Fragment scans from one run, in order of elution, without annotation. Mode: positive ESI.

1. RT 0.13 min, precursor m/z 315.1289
149.057|100
150.062|23
105.030|18
289.909|5
207.055|4
273.017|4
284.915|4
289.028|4
292.991|3

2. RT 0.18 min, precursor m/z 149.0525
105.030|100
105.954|24
109.026|22
110.006|22
115.003|21
97.989|20
137.005|18
128.017|17
129.952|16
146.023|16
130.999|14
131.996|14

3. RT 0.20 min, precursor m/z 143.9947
84.956|100
102.966|26
125.982|22
143.994|14
120.977|11
129.035|8
98.982|6
125.965|5
100.985|5
130.013|4
116.993|4
117.945|4

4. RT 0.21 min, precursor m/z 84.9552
84.956|100
84.075|7
84.907|4

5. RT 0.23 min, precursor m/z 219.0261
219.025|100
195.017|38
177.003|29
200.043|15
130.999|13
161.032|12
209.050|12
167.019|11
104.108|10
165.024|10
190.049|10
182.026|8
177.060|6
150.019|6

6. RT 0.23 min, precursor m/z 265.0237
263.110|100
249.098|30
189.007|20
177.008|17
221.101|16
203.053|13
156.075|13
248.109|12
246.113|11
122.068|11
177.049|10
205.002|9
162.988|7
200.045|7

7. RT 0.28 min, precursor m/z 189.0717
189.074|100
126.090|17
165.000|8
143.089|7
126.064|6
84.078|6
154.042|6
144.956|6
130.050|6
143.127|5
167.032|5
164.965|5
170.090|5
179.048|5

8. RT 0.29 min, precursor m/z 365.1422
365.138|100
262.109|16
243.106|14
363.092|13
228.172|9
346.121|9
189.082|9
362.806|8
186.966|7
283.032|7
255.041|7
339.050|6
362.875|6
223.055|6

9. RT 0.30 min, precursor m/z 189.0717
189.072|100
126.088|25
130.046|7
183.017|6
143.116|6
146.995|4
130.086|4
84.076|4
142.014|3
137.031|3
168.036|3
179.057|3
183.948|3
127.095|3

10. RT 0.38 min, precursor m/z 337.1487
337.148|100
249.097|2
335.147|2
136.070|1
132.097|1
85.019|1
245.048|1
204.060|1
186.981|1
206.112|1
323.126|1
203.057|1
249.061|1
320.998|1

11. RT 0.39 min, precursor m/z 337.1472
337.149|100
132.100|2
320.096|1
226.011|1
147.069|1
161.957|1
157.077|1
278.061|1
153.057|1
221.031|1
232.002|1
111.054|1
192.103|1
335.165|1

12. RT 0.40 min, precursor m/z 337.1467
337.148|100
292.072|1
335.247|1
197.010|1
291.069|1
335.284|1
253.003|1
263.016|1
269.984|1
116.066|1
183.072|1
308.883|1
185.038|1
304.133|1

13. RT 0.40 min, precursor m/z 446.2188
132.099|100
86.092|18
315.163|12
131.062|4
132.077|3
119.066|3
133.101|3
157.080|3
396.122|3
429.084|3
443.255|3
402.302|3
113.067|3
397.109|3

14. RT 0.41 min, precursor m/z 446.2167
132.100|100
149.056|17
315.166|17
86.092|16
233.084|8
234.081|5
249.931|4
399.244|4
348.011|4
134.038|4
254.923|4
377.100|4
359.071|3
202.030|3

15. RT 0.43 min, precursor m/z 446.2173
132.100|100
86.092|20
134.104|12
233.080|11
245.099|10
201.060|9
197.085|9
267.092|8
152.054|8
263.966|7
343.072|7
213.992|7
316.173|7
315.148|6

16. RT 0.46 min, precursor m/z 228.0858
228.085|100
149.058|49
184.059|27
177.059|23
204.966|22
167.066|21
195.078|14
163.938|12
153.051|12
187.072|12
191.174|11
169.049|11
184.969|11
142.086|10

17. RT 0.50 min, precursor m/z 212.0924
149.059|100
212.094|70
105.030|35
126.051|15
117.017|6
160.985|5
170.007|5
153.049|5
95.044|5
113.034|5
87.046|4
199.999|4
127.054|4
166.082|4

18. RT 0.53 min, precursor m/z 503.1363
503.140|100
341.088|25
289.056|19
340.082|15
271.046|13
313.091|11
291.062|9
360.086|8
342.090|8
345.089|7
102.051|7
154.999|6
190.081|6
277.030|6

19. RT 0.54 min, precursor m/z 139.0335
139.034|100
96.010|5
122.040|5
111.031|4
121.038|4
97.947|3
129.978|3

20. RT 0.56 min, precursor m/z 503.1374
503.137|100
390.993|16
342.086|12
341.089|10
329.109|10
340.088|10
281.026|9
257.033|9
301.961|8
277.025|8
395.084|8
333.055|7
348.966|7
239.015|7

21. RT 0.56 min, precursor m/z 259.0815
99.040|100
191.019|45
131.045|40
213.094|27
200.942|26
156.073|25
168.954|25
160.023|25
165.088|25
163.028|23
215.063|23
196.052|22
207.007|22
141.052|21

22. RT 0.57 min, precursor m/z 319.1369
319.136|100
157.048|39
238.072|10
274.981|9
238.007|8
317.187|8
158.047|8
276.092|8
159.107|7
211.033|7
219.066|7
289.060|7
272.148|7
303.046|7

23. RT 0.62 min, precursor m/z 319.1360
319.139|100
124.076|6
177.991|6
221.050|5
228.979|5
261.116|5
188.048|5
89.011|5
188.064|5
223.041|5
152.061|5
267.058|5
123.040|4
152.037|4

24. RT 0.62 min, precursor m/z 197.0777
197.077|100
171.962|11
156.964|10
154.942|8
178.999|8
172.992|7
126.957|7
137.018|7
144.961|7
177.015|7
181.039|6
131.070|5
152.963|5

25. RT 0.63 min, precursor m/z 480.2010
166.085|100
337.106|13
120.077|12
269.984|8
375.070|7
411.076|7
261.103|6
243.061|6
357.039|6
259.075|5
266.022|5
361.990|5
377.029|5
268.927|5

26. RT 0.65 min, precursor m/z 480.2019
166.086|100
120.077|25
337.105|23
167.088|13
211.985|13
168.054|10
353.971|9
107.051|8
312.264|8
436.939|8
281.132|8
325.924|8
375.455|8
432.253|8

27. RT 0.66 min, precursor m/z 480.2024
166.086|100
120.079|69
337.105|40
365.832|9
478.136|9
375.055|9
121.078|8
418.037|8
386.069|7
409.064|7
356.937|7
383.188|7
149.056|7
167.085|7

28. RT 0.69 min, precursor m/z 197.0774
197.078|100
116.975|10
153.139|9
99.038|8
136.072|8
158.965|8
151.108|7
172.941|7
109.059|6
150.039|6
172.984|6
162.043|6
151.141|6
156.955|6

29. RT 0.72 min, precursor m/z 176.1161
176.116|100
157.083|27
139.072|23
127.035|13
151.941|13
152.998|12
158.000|11
166.026|11
99.044|11
115.034|9
98.999|8
111.076|8
112.080|8
142.048|8

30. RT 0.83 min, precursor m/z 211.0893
149.057|100
167.066|22
105.029|17
150.062|16
211.091|15
121.038|10
146.026|9
81.066|7
187.970|7
189.112|7
198.999|7
183.020|6
83.016|5
196.953|5

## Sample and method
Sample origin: Homo sapiens
MS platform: maXis
This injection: material: skin; clinical group: healthy
Dataset: DrugMetabolism
Tags: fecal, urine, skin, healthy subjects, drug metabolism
